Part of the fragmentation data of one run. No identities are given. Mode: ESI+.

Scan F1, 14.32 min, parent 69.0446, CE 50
#MZ rel_int
45.090 9
45.196 10
48.317 11
49.174 10
61.105 9
69.045 100

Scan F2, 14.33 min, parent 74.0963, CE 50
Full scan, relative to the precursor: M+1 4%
#MZ rel_int
46.065 11
74.096 100

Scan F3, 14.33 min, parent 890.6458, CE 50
#MZ rel_int
654.347 100

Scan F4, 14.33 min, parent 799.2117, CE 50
#MZ rel_int
403.847 76
415.302 77
423.605 100
447.275 77
449.233 86
492.309 88
503.202 81
529.749 80
575.255 81
679.628 73
732.028 84
781.459 73

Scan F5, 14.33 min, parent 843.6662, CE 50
#MZ rel_int
558.527 83
819.470 100

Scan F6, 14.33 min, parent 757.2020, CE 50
#MZ rel_int
494.246 79
708.469 100

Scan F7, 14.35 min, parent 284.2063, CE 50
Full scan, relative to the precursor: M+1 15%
#MZ rel_int
58.560 89
70.393 87
89.060 100
137.319 88
173.572 96
190.955 98

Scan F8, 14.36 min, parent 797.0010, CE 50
#MZ rel_int
960.133 71
1069.546 83
1947.330 83
5323.576 100
5965.096 98

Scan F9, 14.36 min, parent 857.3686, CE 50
#MZ rel_int
3228.951 89
4270.291 100

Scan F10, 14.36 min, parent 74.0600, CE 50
#MZ rel_int
46.065 100
74.060 7

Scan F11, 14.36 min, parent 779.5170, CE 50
#MZ rel_int
428.976 100

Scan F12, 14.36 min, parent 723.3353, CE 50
#MZ rel_int
94.172 63
110.071 100
111.279 57
118.874 57
121.322 55
122.817 58
134.450 70
229.724 59
547.448 69

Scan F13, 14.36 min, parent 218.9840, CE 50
#MZ rel_int
53.455 75
56.872 76
82.160 100
85.109 79
97.000 77

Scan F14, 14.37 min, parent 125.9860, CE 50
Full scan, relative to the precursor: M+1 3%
#MZ rel_int
40.711 42
47.162 40
54.360 40
54.498 42
84.960 99
85.722 50
108.045 100
111.822 41

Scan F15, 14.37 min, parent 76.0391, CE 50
#MZ rel_int
40.173 47
63.469 49
67.870 48
76.039 100

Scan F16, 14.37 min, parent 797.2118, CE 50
#MZ rel_int
537.671 78
551.352 100
680.304 78

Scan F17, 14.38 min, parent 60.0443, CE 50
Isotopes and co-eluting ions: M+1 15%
#MZ rel_int
42.034 2
43.018 38
45.007 1
60.044 100

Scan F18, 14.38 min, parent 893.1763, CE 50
#MZ rel_int
469.655 100

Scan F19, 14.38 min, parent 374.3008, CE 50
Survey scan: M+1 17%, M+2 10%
#MZ rel_int
62.062 86
68.117 90
90.622 90
101.370 100
202.166 88

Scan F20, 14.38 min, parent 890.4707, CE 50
#MZ rel_int
410.915 72
412.332 99
475.504 88
477.383 67
501.144 86
507.377 86
512.708 72
513.062 83
563.681 76
578.572 82
582.369 75
598.308 80
613.584 100
736.456 91
755.379 95
843.123 89
863.537 86
867.059 96

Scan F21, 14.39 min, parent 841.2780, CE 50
#MZ rel_int
538.055 95
603.952 95
767.442 100

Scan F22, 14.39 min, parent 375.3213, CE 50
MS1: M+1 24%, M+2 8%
#MZ rel_int
72.425 100
140.942 96
176.055 94

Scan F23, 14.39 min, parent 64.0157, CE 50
#MZ rel_int
47.150 98
48.581 100
62.135 98

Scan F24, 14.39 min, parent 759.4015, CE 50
#MZ rel_int
417.726 100
742.082 82

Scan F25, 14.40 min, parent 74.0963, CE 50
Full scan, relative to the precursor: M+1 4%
#MZ rel_int
46.065 11
74.096 100

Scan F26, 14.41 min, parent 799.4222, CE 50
#MZ rel_int
413.932 89
648.163 100
735.234 98

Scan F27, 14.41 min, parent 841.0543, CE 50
#MZ rel_int
405.792 99
479.775 100

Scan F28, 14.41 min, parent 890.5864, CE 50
#MZ rel_int
890.830 100
1099.305 52
1229.486 54

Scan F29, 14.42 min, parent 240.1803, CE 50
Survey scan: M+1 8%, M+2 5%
#MZ rel_int
61.676 86
70.735 93
74.978 99
82.287 92
86.641 100
152.390 94
202.959 89

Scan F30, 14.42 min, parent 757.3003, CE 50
#MZ rel_int
83.060 34
84.081 64
86.097 56
110.071 100
129.102 34
163.964 28
205.902 27
441.013 35
454.876 31

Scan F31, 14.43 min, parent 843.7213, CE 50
#MZ rel_int
433.997 100

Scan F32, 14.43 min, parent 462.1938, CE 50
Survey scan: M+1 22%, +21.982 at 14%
#MZ rel_int
55.143 82
59.823 86
79.274 77
79.344 86
200.285 80
204.502 86
228.415 100

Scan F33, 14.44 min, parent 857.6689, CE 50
#MZ rel_int
412.503 86
422.252 83
456.958 74
465.665 99
467.346 80
500.070 79
500.974 96
521.021 81
546.149 93
568.304 78
631.091 94
653.650 92
680.794 79
698.759 84
727.532 100
789.983 98
807.806 83
843.578 97

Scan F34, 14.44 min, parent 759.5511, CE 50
#MZ rel_int
757.886 100

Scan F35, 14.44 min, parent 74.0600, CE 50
#MZ rel_int
46.065 100
74.060 7

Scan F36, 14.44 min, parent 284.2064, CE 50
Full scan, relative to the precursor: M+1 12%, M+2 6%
#MZ rel_int
63.740 92
151.127 100

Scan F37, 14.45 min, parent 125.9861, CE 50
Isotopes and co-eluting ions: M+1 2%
#MZ rel_int
42.483 28
54.192 27
84.960 44
108.045 100

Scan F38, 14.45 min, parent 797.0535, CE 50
#MZ rel_int
795.442 100

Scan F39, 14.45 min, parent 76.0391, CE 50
#MZ rel_int
44.225 42
76.039 100

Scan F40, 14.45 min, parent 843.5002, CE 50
#MZ rel_int
640.838 95
646.804 100

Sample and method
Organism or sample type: Homo sapiens (uninfected)
Mass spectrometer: Thermo Orbitrap Exploris 240
Health: uninfected
Treatment: vehicle (DMSO)
Material: red blood cells
Time: 12 h
Run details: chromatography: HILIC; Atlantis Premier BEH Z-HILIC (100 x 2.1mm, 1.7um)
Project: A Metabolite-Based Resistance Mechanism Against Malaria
